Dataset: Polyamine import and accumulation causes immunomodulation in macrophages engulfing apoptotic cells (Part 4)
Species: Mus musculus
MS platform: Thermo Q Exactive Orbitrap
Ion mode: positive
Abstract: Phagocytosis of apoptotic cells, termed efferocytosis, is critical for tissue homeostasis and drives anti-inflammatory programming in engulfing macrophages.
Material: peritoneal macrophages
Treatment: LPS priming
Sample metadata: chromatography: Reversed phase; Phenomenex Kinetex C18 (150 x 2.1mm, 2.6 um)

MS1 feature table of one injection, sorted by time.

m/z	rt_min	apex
216.159	1.68	5.1e4
164.093	1.68	4.6e4
99.513	1.69	9.6e5
247.166	1.69	3.7e5
222.112	1.69	2.5e5
199.987	1.69	9.8e5
208.133	1.69	7.5e5
200.972	1.69	6.5e5
235.000	1.69	3.7e5
166.097	1.69	3.6e5
208.190	1.69	3.2e5
165.113	1.69	2.2e5
99.014	1.69	1.9e5
252.972	1.69	1.8e5
143.959	1.69	1.8e5
250.972	1.69	1.5e5
227.982	1.69	1.5e5
253.010	1.69	1.1e5
254.968	1.69	1.0e5
125.972	1.69	9.7e4
145.954	1.69	9.1e4
148.087	1.69	8.4e4
126.077	1.69	7.5e4
217.154	1.69	7.2e4
140.071	1.69	6.7e4
152.071	1.69	5.3e4
115.964	1.70	8.0e5
710.076	1.70	4.5e5
126.972	1.70	3.0e5
117.960	1.70	2.8e5
236.128	1.70	2.6e5
276.026	1.70	2.5e5
230.139	1.70	1.7e5
122.097	1.70	1.7e5
142.991	1.70	1.6e5
135.970	1.70	8.9e4
125.964	1.70	6.9e4
196.039	1.70	6.1e4
240.180	1.70	4.2e5
142.086	1.70	2.1e5
232.980	1.70	7.4e4
256.175	1.71	7.5e5
284.206	1.71	4.6e5
123.092	1.71	2.9e5
83.058	1.71	2.6e5
340.464	1.71	1.3e5
236.956	1.71	7.7e4
252.159	1.71	7.7e4
111.044	1.71	5.9e4
172.985	1.71	7.0e4
205.097	1.72	7.2e5
110.522	1.72	5.5e5
283.174	1.72	4.7e5
144.138	1.72	3.8e5
188.070	1.72	3.6e5
328.232	1.72	2.4e5
146.117	1.72	1.2e5
150.128	1.73	3.8e5
136.112	1.73	2.0e5
99.014	1.73	1.2e5
130.065	1.73	1.0e5
137.107	1.73	8.9e4
108.081	1.73	8.0e4
141.102	1.73	7.6e4
167.093	1.73	7.4e4
188.128	1.73	6.2e4
178.134	1.73	5.3e5
140.996	1.73	4.0e5
176.952	1.73	1.4e5
231.170	1.73	1.1e5
222.148	1.73	9.4e4
229.136	1.73	8.7e4
158.096	1.74	1.1e6
135.102	1.74	9.0e5
174.112	1.74	6.8e5
648.675	1.74	5.1e5
648.508	1.74	4.9e5
778.008	1.74	4.2e5
778.210	1.74	3.3e5
174.957	1.74	3.0e5
216.138	1.74	2.7e5
227.175	1.74	2.0e5
167.106	1.74	1.7e5
143.107	1.74	1.6e5
234.169	1.74	1.6e5
140.951	1.74	1.5e5
186.112	1.74	1.1e5
204.123	1.74	9.5e4
150.103	1.74	8.6e4
177.087	1.74	8.2e4
276.180	1.74	7.9e4
151.075	1.74	7.8e4
163.098	1.74	6.9e4
432.279	1.74	8.0e5
110.522	1.74	6.1e5
156.102	1.74	5.5e5
476.305	1.74	5.5e5
160.133	1.74	3.6e5
115.076	1.74	2.6e5
166.991	1.74	1.6e5
